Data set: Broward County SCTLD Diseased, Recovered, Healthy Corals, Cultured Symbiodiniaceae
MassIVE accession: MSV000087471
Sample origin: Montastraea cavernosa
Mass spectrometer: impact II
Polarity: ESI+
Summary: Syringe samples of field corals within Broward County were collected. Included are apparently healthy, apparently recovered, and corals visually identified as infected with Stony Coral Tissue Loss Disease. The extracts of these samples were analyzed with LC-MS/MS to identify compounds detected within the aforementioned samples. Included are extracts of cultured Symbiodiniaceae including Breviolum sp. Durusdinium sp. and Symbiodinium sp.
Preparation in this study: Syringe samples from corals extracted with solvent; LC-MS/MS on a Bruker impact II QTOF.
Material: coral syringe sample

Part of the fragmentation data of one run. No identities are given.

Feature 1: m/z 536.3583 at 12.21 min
dominant, over 50%: [104.1068]
major, 20 to 50%: [536.3574]
minor, 5 to 20%: [132.1019]
trace, up to 5%: [86.0963]

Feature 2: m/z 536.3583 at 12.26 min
dominant, over 50%: [104.1067, 536.3578]
major, 20 to 50%: [132.1016]
trace, up to 5%: [86.0962]

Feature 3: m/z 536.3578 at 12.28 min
dominant, over 50%: [104.1067, 536.3577]
minor, 5 to 20%: [132.1018]
trace, up to 5%: [86.0958]

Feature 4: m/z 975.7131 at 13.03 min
dominant, over 50%: [104.1068, 116.1068, 482.3603, 494.3598, 975.7109]
minor, 5 to 20%: [184.0735, 491.3763]
trace, up to 5%: [972.7312]

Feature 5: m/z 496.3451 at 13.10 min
dominant, over 50%: [98.0964, 116.1069]
major, 20 to 50%: [494.3603]
minor, 5 to 20%: [196.0739]
trace, up to 5%: [83.0728]

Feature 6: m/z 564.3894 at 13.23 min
dominant, over 50%: [104.1068, 564.3885]
major, 20 to 50%: [132.1017]
trace, up to 5%: [562.3735]

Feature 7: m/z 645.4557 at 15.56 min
dominant, over 50%: [104.1067]
major, 20 to 50%: [132.1018]
trace, up to 5%: [86.0963]

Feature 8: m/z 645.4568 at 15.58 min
dominant, over 50%: [104.1067]
major, 20 to 50%: [132.1017]

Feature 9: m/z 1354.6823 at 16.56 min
dominant, over 50%: [669.3312, 686.3571]
minor, 5 to 20%: [1354.6807]
trace, up to 5%: [691.3141]

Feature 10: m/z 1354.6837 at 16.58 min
dominant, over 50%: [669.3311, 686.3563]
minor, 5 to 20%: [1354.6814]
trace, up to 5%: [691.3138]

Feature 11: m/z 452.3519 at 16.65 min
dominant, over 50%: [105.0698]
major, 20 to 50%: [452.3525]
minor, 5 to 20%: [94.0650, 262.2541]

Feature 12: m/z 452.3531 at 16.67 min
dominant, over 50%: [105.0698]
major, 20 to 50%: [452.3515]
minor, 5 to 20%: [262.2526]
trace, up to 5%: [79.0536, 330.2798]

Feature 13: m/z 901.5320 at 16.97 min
dominant, over 50%: [262.2532, 518.4936, 901.5314]
major, 20 to 50%: [280.2639, 500.4835]
minor, 5 to 20%: [184.0740, 366.0347]
trace, up to 5%: [79.0538, 95.0847]

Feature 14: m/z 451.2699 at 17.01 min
dominant, over 50%: [262.2533]
major, 20 to 50%: [442.2639]
minor, 5 to 20%: [94.0648, 98.9848, 322.9926]
trace, up to 5%: [81.0696]

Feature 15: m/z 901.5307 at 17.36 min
dominant, over 50%: [262.2539, 500.4817, 518.4922, 901.5288]
major, 20 to 50%: [280.2642]
minor, 5 to 20%: [97.1013]

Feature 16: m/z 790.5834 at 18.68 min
dominant, over 50%: [104.1069, 790.5801]
major, 20 to 50%: [184.0738]
minor, 5 to 20%: [772.5740]
trace, up to 5%: [175.1483]

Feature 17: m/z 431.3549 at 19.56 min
dominant, over 50%: [175.1149]
major, 20 to 50%: [69.0691, 193.1256]
minor, 5 to 20%: [111.1164]

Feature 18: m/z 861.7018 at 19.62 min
dominant, over 50%: [175.1153]
major, 20 to 50%: [193.1258, 431.3553]
minor, 5 to 20%: [111.1169]

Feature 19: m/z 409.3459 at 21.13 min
dominant, over 50%: [409.3462]
minor, 5 to 20%: [97.0639, 157.1019, 173.0953, 183.1166, 197.1326, 211.1487, 214.1351, 241.1588, 268.1825]

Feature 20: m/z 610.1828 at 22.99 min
dominant, over 50%: [73.0459, 221.0844, 266.9991, 355.0701, 610.1841]
major, 20 to 50%: [147.0654, 149.0446, 281.0514, 285.0101, 299.0623]

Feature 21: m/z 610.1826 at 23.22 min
dominant, over 50%: [73.0462, 221.0849, 355.0698, 610.1832]
major, 20 to 50%: [147.0656, 149.0451, 239.0957, 267.0002, 281.0514, 285.0109]
